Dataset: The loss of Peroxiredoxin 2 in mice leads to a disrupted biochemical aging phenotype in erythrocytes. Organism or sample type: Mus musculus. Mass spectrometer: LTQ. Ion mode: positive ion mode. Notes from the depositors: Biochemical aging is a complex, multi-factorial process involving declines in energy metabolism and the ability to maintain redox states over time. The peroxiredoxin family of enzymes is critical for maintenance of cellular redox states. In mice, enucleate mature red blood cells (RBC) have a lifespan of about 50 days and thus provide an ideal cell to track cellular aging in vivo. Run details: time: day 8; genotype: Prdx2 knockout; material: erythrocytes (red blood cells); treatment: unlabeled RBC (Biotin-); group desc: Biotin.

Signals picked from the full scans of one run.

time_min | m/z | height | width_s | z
5.15 | 656.3 | 1.0e4 | 5 | -
5.15 | 593.5 | 1.0e4 | 2 | -
5.15 | 773.6 | 9.3e3 | 3 | -
5.15 | 769.1 | 9.2e3 | 2 | -
5.16 | 700.5 | 6.2e4 | 2 | -
5.16 | 387.2 | 6.2e4 | 2 | -
5.16 | 364.1 | 5.1e4 | 2 | -
5.16 | 409.2 | 4.2e4 | 8 | -
5.16 | 405.2 | 4.2e4 | 2 | -
5.16 | 275.2 | 2.7e4 | 4 | -
5.16 | 479.0 | 2.3e4 | 5 | -
5.16 | 694.5 | 2.3e4 | 6 | -
5.16 | 806.1 | 1.7e4 | 5 | -
5.16 | 636.5 | 1.5e4 | 4 | -
5.16 | 243.2 | 6.3e4 | 2 | -
5.16 | 319.2 | 6.0e4 | 2 | -
5.16 | 541.7 | 5.6e4 | 2 | -
5.16 | 259.3 | 5.5e4 | 2 | -
5.16 | 320.2 | 5.1e4 | 2 | -
5.16 | 537.2 | 4.6e4 | 3 | -
5.16 | 718.3 | 3.6e4 | 4 | 1
5.16 | 676.9 | 3.6e4 | 2 | 1
5.16 | 328.2 | 3.2e4 | 2 | -
5.16 | 318.1 | 2.9e4 | 3 | -
5.16 | 288.0 | 2.8e4 | 2 | -
5.16 | 335.2 | 2.7e4 | 5 | -
5.16 | 617.4 | 2.5e4 | 3 | -
5.16 | 552.3 | 2.4e4 | 5 | -
5.16 | 672.0 | 2.3e4 | 2 | -
5.16 | 495.4 | 2.0e4 | 3 | -
5.16 | 567.3 | 1.8e4 | 2 | -
5.16 | 115.1 | 8.9e3 | 4 | -
5.17 | 784.3 | 5.6e4 | 2 | -
5.17 | 270.1 | 5.2e4 | 4 | -
5.17 | 409.9 | 4.1e4 | 8 | -
5.17 | 621.5 | 3.8e4 | 2 | 1
5.17 | 616.5 | 3.8e4 | 3 | -
5.17 | 381.3 | 2.4e4 | 2 | -
5.17 | 703.2 | 2.1e4 | 5 | -
5.17 | 780.5 | 2.0e4 | 7 | -
5.17 | 536.7 | 2.0e4 | 3 | -
5.17 | 691.5 | 1.3e4 | 2 | -
5.17 | 666.4 | 1.3e4 | 6 | -
5.17 | 760.2 | 1.1e4 | 6 | -
5.17 | 410.3 | 5.4e4 | 3 | -
5.17 | 403.3 | 4.0e4 | 2 | -
5.17 | 754.2 | 3.9e4 | 4 | -
5.17 | 784.8 | 3.7e4 | 3 | -
5.17 | 351.2 | 3.4e4 | 5 | -
5.17 | 540.4 | 2.7e4 | 3 | -
5.17 | 237.4 | 2.0e4 | 2 | -
5.17 | 721.3 | 1.8e4 | 4 | -
5.17 | 575.6 | 1.7e4 | 3 | -
5.17 | 816.6 | 1.5e4 | 5 | -
5.17 | 840.5 | 9.6e3 | 4 | -
5.18 | 368.3 | 6.0e4 | 6 | -
5.18 | 754.5 | 4.9e4 | 3 | 1
5.18 | 207.1 | 4.9e4 | 2 | -
5.18 | 472.2 | 4.8e4 | 2 | -
5.18 | 369.3 | 3.8e4 | 2 | -
5.18 | 520.2 | 2.6e4 | 2 | -
5.18 | 744.6 | 2.4e4 | 2 | -
5.18 | 651.5 | 1.4e4 | 6 | -
5.18 | 499.8 | 1.3e4 | 4 | -
5.19 | 390.3 | 6.2e4 | 3 | -
5.19 | 782.7 | 1.5e4 | 3 | -
5.19 | 618.5 | 1.4e4 | 2 | -
5.19 | 562.3 | 1.2e4 | 5 | -
5.19 | 382.3 | 6.0e4 | 4 | -
5.19 | 455.4 | 4.3e4 | 2 | -
5.19 | 460.2 | 3.3e4 | 1 | -
5.19 | 456.2 | 3.3e4 | 4 | -
5.19 | 374.2 | 2.7e4 | 3 | -
5.19 | 491.3 | 2.4e4 | 2 | -
5.19 | 405.6 | 2.4e4 | 4 | -
5.19 | 732.7 | 2.2e4 | 4 | -
5.19 | 797.1 | 2.0e4 | 3 | 1
5.19 | 585.4 | 1.6e4 | 3 | -
5.19 | 493.5 | 1.4e4 | 3 | -
5.19 | 518.4 | 1.4e4 | 4 | -
5.19 | 534.4 | 1.3e4 | 5 | -
5.20 | 645.2 | 6.0e4 | 3 | -
5.20 | 776.3 | 5.4e4 | 3 | -
5.20 | 834.3 | 4.9e4 | 4 | -
5.20 | 836.6 | 4.5e4 | 2 | -
5.20 | 339.3 | 4.3e4 | 4 | -
5.20 | 740.2 | 3.9e4 | 2 | -
5.20 | 903.6 | 2.9e4 | 5 | -
5.20 | 488.5 | 2.8e4 | 2 | -
5.20 | 756.6 | 2.7e4 | 2 | -
5.20 | 875.8 | 1.4e4 | 3 | -
5.21 | 667.2 | 5.6e4 | 2 | -
5.21 | 800.4 | 5.1e4 | 3 | -
5.21 | 318.3 | 3.3e4 | 2 | -
5.21 | 859.3 | 3.1e4 | 2 | -
5.21 | 513.4 | 2.4e4 | 5 | -
5.21 | 467.1 | 2.3e4 | 6 | -
5.21 | 536.1 | 2.2e4 | 6 | -
5.21 | 688.3 | 1.9e4 | 2 | -
5.21 | 487.3 | 1.7e4 | 5 | -
5.21 | 176.1 | 1.4e4 | 3 | -
5.21 | 658.2 | 2.6e4 | 3 | -
5.21 | 675.4 | 1.9e4 | 2 | -
5.21 | 443.6 | 1.6e4 | 3 | -
5.21 | 815.7 | 1.2e4 | 3 | -
5.21 | 584.3 | 9.1e3 | 6 | -
5.22 | 320.2 | 5.5e4 | 3 | -
5.22 | 275.3 | 4.6e4 | 2 | -
5.22 | 235.2 | 4.6e4 | 4 | -
5.22 | 412.1 | 3.3e4 | 3 | -
5.22 | 237.2 | 2.7e4 | 3 | -
5.22 | 233.3 | 2.3e4 | 3 | -
5.22 | 690.2 | 1.6e4 | 4 | -
5.22 | 743.3 | 1.5e4 | 3 | -
5.22 | 824.3 | 1.4e4 | 1 | -
5.22 | 115.1 | 7.5e3 | 3 | -
5.23 | 245.2 | 5.6e4 | 4 | -
5.23 | 281.3 | 3.2e4 | 3 | -
5.23 | 157.2 | 2.5e4 | 9 | -
5.23 | 183.1 | 2.4e4 | 2 | -
5.23 | 373.2 | 2.2e4 | 3 | -
5.23 | 512.2 | 1.4e4 | 3 | -
5.23 | 597.4 | 8.4e3 | 4 | -
5.23 | 410.3 | 5.3e4 | 6 | -
5.23 | 358.1 | 5.2e4 | 4 | -
5.23 | 234.1 | 4.3e4 | 21 | -
5.23 | 366.3 | 3.9e4 | 5 | -
5.23 | 782.5 | 3.8e4 | 1 | -
5.23 | 180.2 | 3.8e4 | 16 | -
5.23 | 239.2 | 3.3e4 | 10 | -
5.23 | 551.3 | 2.9e4 | 3 | -
5.23 | 159.2 | 2.4e4 | 6 | -
5.23 | 249.3 | 2.3e4 | 9 | -
5.23 | 517.3 | 2.3e4 | 3 | -
5.23 | 724.5 | 1.7e4 | 2 | -
5.23 | 586.2 | 1.4e4 | 3 | -
5.23 | 881.7 | 1.4e4 | 3 | -
5.23 | 719.8 | 1.4e4 | 3 | -
5.23 | 693.2 | 1.3e4 | 3 | -
5.23 | 544.3 | 1.3e4 | 4 | -
5.23 | 539.2 | 1.1e4 | 4 | -
5.23 | 696.4 | 7.5e3 | 4 | -
5.24 | 244.2 | 4.8e4 | 3 | -
5.24 | 363.2 | 4.2e4 | 3 | 1
5.24 | 407.0 | 3.7e4 | 4 | -
5.24 | 265.2 | 3.1e4 | 5 | -
5.24 | 164.4 | 3.0e4 | 4 | -
5.24 | 714.5 | 2.8e4 | 2 | 1
5.24 | 184.2 | 2.0e4 | 9 | -
5.24 | 177.1 | 1.9e4 | 5 | -
5.24 | 568.3 | 1.8e4 | 2 | -
5.24 | 634.6 | 1.6e4 | 3 | -
5.24 | 904.0 | 1.6e4 | 2 | -
5.24 | 665.4 | 1.3e4 | 4 | -
5.24 | 131.2 | 1.2e4 | 5 | -
5.24 | 105.0 | 9.1e3 | 4 | -
5.25 | 408.3 | 4.8e4 | 2 | -
5.25 | 424.1 | 4.5e4 | 6 | -
5.25 | 293.2 | 4.0e4 | 2 | -
5.25 | 449.4 | 3.7e4 | 2 | -
5.25 | 242.3 | 2.8e4 | 3 | -
5.25 | 716.4 | 2.2e4 | 3 | -
5.25 | 250.3 | 1.9e4 | 8 | -
5.25 | 549.2 | 1.9e4 | 4 | -
5.25 | 577.4 | 1.8e4 | 5 | -
5.25 | 481.2 | 1.8e4 | 8 | -
5.25 | 473.2 | 1.6e4 | 7 | -
5.25 | 155.2 | 1.5e4 | 12 | -
5.25 | 681.6 | 1.3e4 | 3 | -
5.25 | 709.7 | 8.1e3 | 5 | -
5.25 | 365.3 | 4.2e4 | 4 | -
5.25 | 590.3 | 3.4e4 | 2 | 1
5.25 | 837.2 | 2.9e4 | 7 | -
5.25 | 595.3 | 2.6e4 | 3 | -
5.25 | 483.2 | 1.4e4 | 6 | -
5.25 | 690.8 | 1.4e4 | 2 | -
5.25 | 576.4 | 1.2e4 | 3 | -
5.25 | 562.1 | 1.1e4 | 3 | -
5.26 | 272.1 | 5.1e4 | 6 | -
5.26 | 412.1 | 4.7e4 | 4 | -
5.26 | 857.3 | 3.8e4 | 2 | -
5.26 | 589.7 | 3.0e4 | 3 | -
5.26 | 700.3 | 2.8e4 | 7 | -
5.26 | 781.7 | 2.1e4 | 3 | -
5.26 | 866.5 | 2.1e4 | 6 | -
5.26 | 266.3 | 1.8e4 | 6 | -
5.26 | 709.2 | 1.5e4 | 6 | -
5.26 | 704.4 | 1.4e4 | 6 | -
5.26 | 192.1 | 1.3e4 | 6 | -
5.26 | 683.1 | 1.3e4 | 5 | -
5.26 | 113.2 | 1.2e4 | 4 | -
5.26 | 508.4 | 1.2e4 | 4 | -
5.27 | 173.1 | 4.8e4 | 20 | -
5.27 | 255.2 | 4.3e4 | 10 | -
5.27 | 773.7 | 3.9e4 | 3 | -
5.27 | 796.5 | 3.3e4 | 3 | -
5.27 | 737.6 | 2.4e4 | 3 | -
5.27 | 865.2 | 2.2e4 | 2 | -
5.27 | 736.2 | 2.0e4 | 4 | -
5.27 | 887.1 | 2.0e4 | 3 | -
